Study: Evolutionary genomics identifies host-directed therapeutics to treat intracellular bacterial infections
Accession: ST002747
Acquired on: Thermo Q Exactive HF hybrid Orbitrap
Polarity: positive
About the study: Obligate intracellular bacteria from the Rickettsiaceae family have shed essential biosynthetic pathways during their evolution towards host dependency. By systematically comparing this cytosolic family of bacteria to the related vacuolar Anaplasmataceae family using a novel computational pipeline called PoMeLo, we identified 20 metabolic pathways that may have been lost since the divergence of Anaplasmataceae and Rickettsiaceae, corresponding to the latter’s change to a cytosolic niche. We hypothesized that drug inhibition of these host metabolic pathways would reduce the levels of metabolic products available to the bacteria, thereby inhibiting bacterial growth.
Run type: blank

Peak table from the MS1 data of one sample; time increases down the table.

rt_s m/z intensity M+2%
240 727.3403 1.7e5 -
240 398.3630 9.6e4 -
241 732.2953 1.0e5 -
241 683.3139 2.0e5 -
241 688.2692 1.4e5 -
241 791.3079 1.3e5 -
241 547.5201 1.1e5 -
241 484.4724 1.1e5 -
241 939.5960 2.6e5 21
241 786.6322 2.0e5 -
241 819.3397 1.8e5 -
241 955.5701 1.5e5 35
241 724.3406 9.7e4 -
242 832.3345 2.1e5 -
242 796.2633 3.2e5 -
242 861.3864 1.8e5 -
242 875.4016 1.4e5 -
242 546.4886 8.6e4 -
243 609.2770 4.1e5 -
243 1010.2751 1.3e5 -
243 594.5822 1.2e5 -
243 608.5979 1.1e5 -
243 631.2593 8.1e4 -
243 710.3973 7.0e4 -
243 524.5042 8.7e4 -
243 468.4414 8.3e4 -
243 696.3818 7.8e4 -
243 1015.2304 9.9e4 -
243 781.3868 1.1e5 -
244 612.1631 7.3e4 -
245 685.3296 1.6e5 -
245 690.2851 1.1e5 -
245 780.5384 8.7e4 -
245 662.2538 1.5e5 -
246 485.4676 1.0e5 -
246 398.3630 1.6e5 -
246 499.4837 8.9e4 -
246 420.3452 8.8e4 -
246 697.3307 7.3e4 -
246 678.3239 7.2e4 -
246 754.3885 7.9e4 -
247 718.3171 3.7e5 -
247 683.3140 2.3e5 -
247 688.2698 1.8e5 -
247 724.3403 8.5e4 -
247 624.5931 7.8e4 -
247 797.4520 7.3e4 -
247 366.3732 1.7e5 -
247 767.4080 1.4e5 -
247 732.2731 7.7e4 -
248 795.4394 3.0e5 -
248 725.3623 1.4e5 -
248 412.4151 7.3e4 -
248 791.5917 3.5e5 10
248 786.6327 2.1e5 -
248 354.1606 9.7e4 -
248 962.6354 7.3e4 -
248 768.6021 1.7e5 -
248 738.3564 1.3e5 -
248 876.5679 7.3e4 -
249 517.3451 1.6e5 -
249 618.4650 3.3e5 -
249 837.4494 1.1e5 -
249 734.3131 1.1e5 -
249 301.7946 1.0e5 -
249 564.3975 8.9e4 -
249 851.4660 8.3e4 -
249 604.4494 3.5e5 -
249 562.4024 1.3e5 -
249 767.3713 8.1e4 -
249 578.4139 7.7e4 -
249 729.3558 1.4e5 -
251 780.5385 1.0e5 -
251 803.2434 7.7e4 -
252 412.3784 2.1e5 -
252 499.4833 1.2e5 -
252 685.3295 8.0e4 -
252 384.3836 1.3e5 -
252 513.4992 1.3e5 -
252 690.2848 1.1e5 -
252 776.2326 2.9e5 65
252 414.4306 1.2e5 -
252 309.1308 1.1e5 -
252 817.2595 9.1e4 59
254 806.5538 9.2e4 -
255 746.3111 7.0e4 -
255 791.3077 1.0e5 -
255 1024.2903 1.3e5 -
255 741.3553 1.2e5 -
255 683.3136 2.1e5 -
255 688.2692 1.5e5 -
255 468.4412 1.5e5 -
255 675.5439 1.1e5 -
255 1029.2454 8.5e4 -
257 652.4488 7.1e4 -
257 522.4649 4.1e5 7
257 435.3596 1.7e5 -
257 823.5800 1.3e5 -
257 800.5917 7.8e4 -
258 688.4303 2.9e5 -
259 609.2920 7.5e4 -
259 796.2634 1.1e5 -
259 791.3084 9.2e4 -
259 774.2814 9.1e4 -
260 632.3682 8.0e4 -
260 674.4148 3.0e5 -
260 725.3609 7.4e4 -
260 678.5077 1.3e5 -
260 645.3634 7.9e4 -
261 604.3360 1.3e5 -
261 701.5598 1.1e5 -
261 675.4179 1.4e5 -
261 689.4340 1.4e5 -
261 366.3732 7.5e4 -
261 780.5384 9.8e4 -
262 301.7946 8.8e4 -
262 690.2849 1.1e5 -
263 562.4835 1.5e5 23
263 587.3099 8.3e4 -
263 851.4658 1.1e5 -
263 865.4814 1.1e5 -
263 449.3605 8.4e4 -
263 781.3875 1.2e5 -
263 427.3789 8.5e4 -
264 603.5096 1.8e5 -
264 796.2636 1.3e5 -
264 713.3608 8.2e4 -
264 791.3082 1.9e5 -
265 823.5802 1.5e5 -
265 332.2905 2.1e5 -
265 285.1308 1.4e5 -
265 353.1571 4.3e5 -
265 716.3006 1.1e5 -
265 800.5926 9.4e4 -
265 526.4828 8.1e4 -
266 752.3716 1.0e5 -
266 301.7952 8.2e4 -
266 646.5776 7.3e4 -
266 470.4206 8.1e4 -
266 395.3884 8.0e4 -
266 711.3452 1.9e5 -
266 780.5379 9.5e4 -
267 567.4390 9.1e4 -
267 528.4987 1.9e5 -
267 874.5575 2.5e5 -
267 249.2537 1.6e5 -
267 512.4677 7.6e4 -
267 447.3453 3.6e5 -
267 688.2693 2.0e5 -
267 548.4679 1.3e5 -
267 301.7888 1.1e5 -
268 469.3292 1.4e5 -
268 426.3675 8.2e4 -
268 683.3140 2.8e5 -
268 1043.2620 9.1e4 -
268 1038.3070 1.6e5 -
268 611.5732 7.6e4 -
268 425.3646 2.8e5 -
268 534.4523 1.4e5 -
268 470.4569 9.8e4 -
268 570.5456 9.5e4 -
269 482.4572 4.2e5 -
269 618.2274 8.4e4 -
269 575.5023 1.3e5 -
269 354.3730 8.2e4 -
270 713.3611 1.1e5 -
270 760.3267 1.1e5 -
270 529.5023 7.1e4 -
270 755.3714 1.7e5 -
271 752.3716 9.3e4 -
271 809.4184 8.4e4 -
272 711.3452 2.3e5 -
272 716.3004 1.4e5 -
272 796.2630 8.5e4 -
272 791.3079 1.5e5 -
272 1226.8083 1.2e5 34
273 434.3606 1.6e5 -
273 479.4825 8.3e4 -
273 712.4856 1.5e5 -
273 496.5091 1.4e5 -
273 501.4644 8.1e4 -
273 698.4698 1.6e5 -
273 611.3652 7.6e4 -
275 481.4729 1.2e5 -
275 808.5703 2.3e5 -
275 706.2801 8.4e4 -
275 752.5202 7.3e4 -
276 637.3084 3.4e5 -
276 686.1814 1.4e5 -
276 687.1826 1.0e5 -
276 724.4133 9.3e4 -
276 659.2902 7.2e4 -
276 695.3614 7.0e4 -
276 722.3509 7.0e4 -
276 604.4960 1.3e5 -
276 426.3942 1.3e5 -
276 354.1606 9.2e4 -
276 569.3636 8.1e4 -
276 516.4261 7.6e4 -
276 576.4663 3.5e5 -
